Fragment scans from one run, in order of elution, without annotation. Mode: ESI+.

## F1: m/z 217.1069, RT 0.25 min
83.0504 (10)
87.0454 (11)
101.0612 (7)
109.8466 (5)
111.0457 (33)
112.0478 (4)
129.0563 (19)
155.0704 (100)
156.0754 (7)
158.0836 (23)
173.0832 (40)
186.8635 (5)
199.0986 (6)
217.1104 (69)

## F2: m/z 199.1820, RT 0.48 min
75.1011 (7)
81.0712 (11)
83.0871 (37)
95.0869 (7)
97.1025 (14)
100.0772 (64)
109.1025 (6)
109.8968 (6)
114.0564 (15)
117.1035 (9)
121.1026 (7)
131.0781 (6)
155.0726 (8)
199.1810 (100)

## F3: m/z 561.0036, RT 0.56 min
158.9987 (6)
161.0121 (9)
186.9914 (64)
205.0020 (89)
206.0078 (6)
223.0157 (8)
230.9811 (49)
248.9917 (100)
249.9989 (6)
267.0067 (8)
299.0109 (7)
342.9964 (9)
386.9860 (35)
404.9975 (38)

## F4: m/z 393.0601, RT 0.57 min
139.0036 (10)
149.0254 (100)
150.0268 (58)
157.0148 (8)
162.0428 (11)
167.0354 (9)
174.9995 (10)
231.0510 (28)
238.0193 (20)
248.9944 (9)
263.0886 (35)
272.9969 (9)
311.1648 (19)
393.0608 (14)

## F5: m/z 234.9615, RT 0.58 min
78.9569 (26)
125.0013 (34)
134.0062 (10)
140.9878 (12)
144.1039 (32)
158.9965 (57)
173.0827 (12)
177.0087 (16)
186.9915 (95)
188.9270 (22)
193.9330 (28)
205.0020 (68)
211.9439 (58)
230.9810 (100)

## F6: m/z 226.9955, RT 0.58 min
84.0456 (35)
90.9492 (70)
113.9654 (100)
116.0709 (99)
131.9742 (66)
165.0437 (31)
167.0724 (35)
170.0834 (53)
178.0522 (34)
180.0682 (52)
182.0474 (39)
202.9663 (43)
204.9666 (64)
208.0602 (70)

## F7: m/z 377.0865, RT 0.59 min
85.0297 (3)
86.0976 (3)
125.0246 (4)
139.0038 (3)
147.0460 (11)
163.0413 (16)
169.0276 (4)
180.0315 (3)
185.0225 (3)
215.0561 (11)
231.0144 (9)
231.0819 (3)
240.0549 (4)
377.0844 (100)

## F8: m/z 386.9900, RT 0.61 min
85.0298 (19)
97.0299 (18)
109.0298 (13)
127.0391 (33)
145.0517 (18)
155.0722 (15)
158.9979 (13)
163.0412 (25)
186.9915 (94)
191.0578 (15)
205.0020 (100)
212.8521 (25)
230.9847 (46)
248.9918 (86)

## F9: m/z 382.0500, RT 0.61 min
85.0294 (26)
120.0822 (27)
130.8897 (25)
136.0625 (88)
188.9268 (38)
191.0891 (27)
201.0102 (30)
201.1478 (28)
207.0309 (91)
220.1207 (100)
244.9991 (30)
297.1472 (29)
308.9109 (27)
318.2527 (27)

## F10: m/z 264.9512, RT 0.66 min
94.9301 (21)
122.0726 (3)
139.0036 (2)
147.0440 (40)
177.0079 (2)
177.0556 (6)
204.1019 (100)
205.1080 (2)
220.1205 (4)
264.9543 (3)

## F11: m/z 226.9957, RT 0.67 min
84.0457 (42)
96.0823 (80)
114.0929 (63)
116.0722 (95)
158.9979 (31)
163.0414 (39)
170.0809 (56)
173.0145 (44)
180.0656 (61)
186.9940 (54)
204.9665 (31)
205.0052 (43)
208.0606 (90)
209.1649 (100)

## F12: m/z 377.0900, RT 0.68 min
85.0299 (15)
116.9642 (15)
139.0050 (15)
147.0459 (55)
155.0723 (13)
163.0392 (100)
169.0282 (21)
180.0315 (40)
185.0231 (16)
197.0447 (14)
199.0626 (12)
215.0523 (67)
231.0150 (52)
369.2977 (11)

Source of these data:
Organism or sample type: Zea mays
MS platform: Q-Exactive
Health: infected
Method: Q-Exactive LC-MS/MS
Project: 3D-Maize I
